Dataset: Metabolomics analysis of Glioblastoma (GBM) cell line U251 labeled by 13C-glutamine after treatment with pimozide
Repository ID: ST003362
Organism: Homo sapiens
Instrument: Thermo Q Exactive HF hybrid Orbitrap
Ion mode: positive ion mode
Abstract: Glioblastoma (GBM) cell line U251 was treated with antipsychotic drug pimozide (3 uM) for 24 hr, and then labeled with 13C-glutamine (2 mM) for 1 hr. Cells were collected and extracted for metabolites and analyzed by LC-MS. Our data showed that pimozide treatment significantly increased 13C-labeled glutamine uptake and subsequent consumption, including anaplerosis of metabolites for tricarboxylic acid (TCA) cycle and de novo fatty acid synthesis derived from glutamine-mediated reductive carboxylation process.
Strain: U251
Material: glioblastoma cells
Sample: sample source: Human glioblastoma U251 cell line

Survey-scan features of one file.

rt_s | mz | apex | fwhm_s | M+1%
1327 | 124.087 | 6.2e6 | 1 | 7
1327 | 194.117 | 6.2e6 | 1 | 20
1327 | 362.925 | 5.4e6 | 1 | -
1327 | 173.078 | 5.2e6 | 1 | 6
1327 | 240.967 | 4.0e6 | 1 | 3
1327 | 294.938 | 3.9e6 | 1 | -
1327 | 121.966 | 3.5e6 | 1 | -
1327 | 430.913 | 3.4e6 | 1 | -
1327 | 217.104 | 3.4e6 | 1 | 11
1327 | 247.166 | 3.0e6 | 1 | 13
1327 | 136.112 | 2.7e6 | 1 | 10
1327 | 320.188 | 2.7e6 | 1 | 21
1327 | 125.071 | 2.7e6 | 1 | 6
1327 | 130.159 | 2.6e6 | 1 | 7
1327 | 376.941 | 1.9e6 | 1 | -
1327 | 498.900 | 1.8e6 | 1 | -
1327 | 104.992 | 1.8e6 | 1 | -
1327 | 108.080 | 1.8e6 | 1 | 5
1327 | 172.979 | 1.7e6 | 1 | -
1327 | 123.964 | 1.6e6 | 1 | -
1327 | 60.056 | 1.6e6 | 1 | -
1327 | 444.928 | 1.5e6 | 1 | -
1327 | 171.149 | 1.4e6 | 1 | 10
1327 | 308.954 | 1.4e6 | 1 | -
1327 | 123.080 | 1.2e6 | 1 | -
1327 | 138.091 | 1.2e6 | 1 | -
1327 | 261.130 | 1.1e6 | 1 | -
1327 | 144.982 | 4.9e7 | 1 | 4
1327 | 64.016 | 4.3e6 | 1 | -
1327 | 160.598 | 1.9e6 | 1 | 18
1327 | 224.128 | 1.7e6 | 1 | 15
1327 | 388.897 | 1.5e6 | 1 | 30
1327 | 374.881 | 1.2e6 | 1 | 41
1327 | 252.922 | 4.0e6 | 1 | -
1327 | 320.909 | 3.4e6 | 1 | 21
1327 | 306.894 | 2.9e6 | 1 | -
1327 | 266.938 | 2.5e6 | 1 | -
1327 | 60.044 | 2.0e6 | 1 | -
1327 | 238.907 | 1.9e6 | 1 | -
1327 | 223.988 | 1.9e6 | 2 | -
1327 | 254.918 | 1.6e6 | 1 | -
1327 | 84.081 | 1.3e6 | 4 | -
1327 | 111.020 | 3.4e7 | 1 | -
1327 | 112.018 | 1.4e7 | 1 | -
1327 | 111.522 | 2.6e6 | 1 | -
1327 | 120.025 | 2.5e6 | 1 | -
1327 | 113.016 | 1.9e6 | 1 | -
1327 | 99.512 | 5.1e7 | 1 | -
1327 | 199.001 | 3.0e7 | 1 | 6
1327 | 139.988 | 2.1e7 | 1 | 2
1327 | 100.510 | 1.9e7 | 1 | -
1327 | 108.517 | 1.5e7 | 1 | 4
1327 | 184.985 | 1.5e7 | 1 | 5
1327 | 109.515 | 6.0e6 | 1 | -
1327 | 165.991 | 4.9e6 | 1 | 2
1327 | 90.507 | 3.1e6 | 1 | -
1327 | 100.014 | 3.0e6 | 1 | -
1327 | 101.508 | 2.8e6 | 1 | -
1327 | 207.017 | 2.8e6 | 1 | -
1327 | 140.996 | 2.5e6 | 1 | -
1327 | 138.980 | 1.9e6 | 1 | -
1327 | 202.994 | 1.7e6 | 1 | -
1327 | 88.004 | 1.7e6 | 1 | -
1327 | 184.001 | 1.7e6 | 1 | -
1327 | 100.011 | 1.6e6 | 1 | -
1327 | 112.519 | 1.3e6 | 1 | -
1327 | 156.990 | 1.2e6 | 1 | -
1327 | 305.905 | 1.2e6 | 1 | -
1327 | 307.900 | 1.2e6 | 1 | -
1327 | 91.505 | 1.1e6 | 1 | -
1328 | 157.974 | 1.6e7 | 1 | 3
1328 | 115.964 | 1.3e7 | 1 | 2
1328 | 98.961 | 7.1e6 | 1 | 1
1328 | 116.972 | 6.0e6 | 1 | -
1328 | 175.985 | 5.6e6 | 1 | 2
1328 | 143.959 | 3.0e6 | 1 | -
1328 | 98.013 | 2.7e6 | 1 | -
1328 | 118.967 | 2.3e6 | 1 | -
1328 | 161.968 | 1.3e6 | 1 | -
1328 | 126.967 | 1.2e6 | 1 | -
1328 | 61.028 | 1.2e6 | 5 | -
1347 | 146.980 | 1.3e6 | 36 | -
1348 | 144.982 | 2.8e6 | 38 | 5
1355 | 182.985 | 4.2e6 | 47 | 6
1355 | 97.969 | 1.1e6 | 42 | -
1356 | 155.974 | 1.4e7 | 41 | -
1356 | 98.512 | 5.4e6 | 30 | -
1356 | 141.958 | 4.4e6 | 48 | -
1356 | 173.985 | 4.4e6 | 50 | -
1356 | 113.963 | 3.3e6 | 44 | -
1357 | 197.001 | 6.3e6 | 39 | -
1363 | 214.987 | 1.3e6 | 54 | -
